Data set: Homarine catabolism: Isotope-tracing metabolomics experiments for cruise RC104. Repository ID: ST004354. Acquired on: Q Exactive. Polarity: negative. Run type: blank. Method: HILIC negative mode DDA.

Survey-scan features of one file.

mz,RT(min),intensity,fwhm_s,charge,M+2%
184.0066,24.37,6.6e4,17,-,-
146.0462,24.37,6.0e4,33,-,-
178.0725,24.37,5.9e4,13,-,-
185.0460,24.37,5.8e4,24,-,-
304.9011,24.37,5.5e4,5,-,-
288.9200,24.37,5.3e4,7,-,-
248.0787,24.37,5.1e4,28,-,-
251.9190,24.39,6.1e4,9,-,-
128.0090,24.40,8.2e4,20,-,-
503.8237,24.40,7.2e4,5,-,-
139.0614,24.40,5.9e4,23,-,-
112.0221,24.42,7.5e4,39,-,-
219.0518,24.42,7.1e4,23,-,-
244.0837,24.42,5.2e4,8,-,-
135.0665,24.44,8.3e4,27,-,-
157.0245,24.44,7.8e4,22,-,-
215.0093,24.44,7.5e4,35,-,-
103.0024,24.44,7.4e4,39,-,-
500.8153,24.44,7.2e4,27,-,-
107.0113,24.44,6.8e4,7,-,-
164.9771,24.44,6.4e4,11,-,-
90.9901,24.46,8.1e4,12,-,-
206.0677,24.46,7.9e4,19,-,-
84.0208,24.46,7.9e4,10,-,-
64.0054,24.46,5.8e4,7,-,-
122.0428,24.50,8.0e4,36,-,-
549.3176,24.50,8.0e4,14,-,-
144.0192,24.50,6.8e4,47,-,-
97.0112,24.50,6.5e4,24,-,-
193.0360,24.50,6.5e4,9,-,-
147.0553,24.50,5.6e4,9,-,-
310.9349,24.50,5.3e4,9,-,-
201.0412,24.50,4.6e4,8,-,-
92.0493,24.52,8.5e4,56,-,-
169.0246,24.52,8.1e4,24,-,-
98.0428,24.52,7.6e4,24,-,-
146.0713,24.52,6.9e4,6,-,-
126.0661,24.52,6.4e4,31,-,-
93.0193,24.52,6.4e4,8,-,-
295.9225,24.52,6.3e4,18,-,-
197.0673,24.54,8.1e4,32,-,-
161.0347,24.54,5.4e4,10,-,-
128.0090,24.55,6.2e4,4,-,-
99.0075,24.57,8.3e4,11,-,-
188.0458,24.57,7.6e4,15,-,-
284.4070,24.57,6.3e4,5,-,-
125.0538,24.57,6.2e4,8,-,-
215.0569,24.57,6.0e4,8,-,-
160.9533,24.58,8.1e4,28,-,-
124.9820,24.58,7.7e4,10,-,-
216.0885,24.60,8.1e4,79,-,-
381.8795,24.61,7.3e4,8,-,-
111.0381,24.61,6.6e4,15,-,-
120.0272,24.63,7.3e4,12,-,-
174.0299,24.65,8.5e4,6,-,-
61.0092,24.65,8.4e4,11,-,-
147.0189,24.65,8.3e4,15,-,-
230.0679,24.66,8.1e4,8,-,-
674.7777,24.66,7.9e4,8,-,-
80.0129,24.66,7.6e4,8,-,-
107.0112,24.66,7.3e4,10,-,-
163.0691,24.66,6.9e4,10,-,-
416.8989,24.66,6.9e4,10,-,-
214.0731,24.68,6.6e4,16,-,-
119.0351,24.68,6.0e4,6,-,-
148.0142,24.70,8.5e4,9,-,-
231.9423,24.70,7.4e4,9,-,-
630.8325,24.70,6.8e4,8,-,-
117.0446,24.72,8.5e4,44,-,-
176.0569,24.72,6.3e4,7,-,-
163.0252,24.72,5.9e4,8,-,-
118.0134,24.72,5.7e4,9,-,-
162.9207,24.72,5.4e4,18,-,-
101.9820,24.73,6.5e4,9,-,-
219.0518,24.74,7.9e4,11,-,-
556.8052,24.78,8.3e4,18,-,-
107.0367,24.80,7.2e4,11,-,-
197.0673,24.81,7.9e4,7,-,-
716.7859,24.84,8.2e4,11,-,-
590.8017,24.84,8.2e4,41,-,-
411.8834,24.84,7.7e4,13,-,-
886.7245,24.84,6.4e4,6,-,-
183.0403,24.85,6.7e4,6,-,-
172.0620,24.90,7.3e4,11,-,-
383.8889,24.91,8.4e4,20,-,-
134.9720,24.91,7.2e4,9,-,-
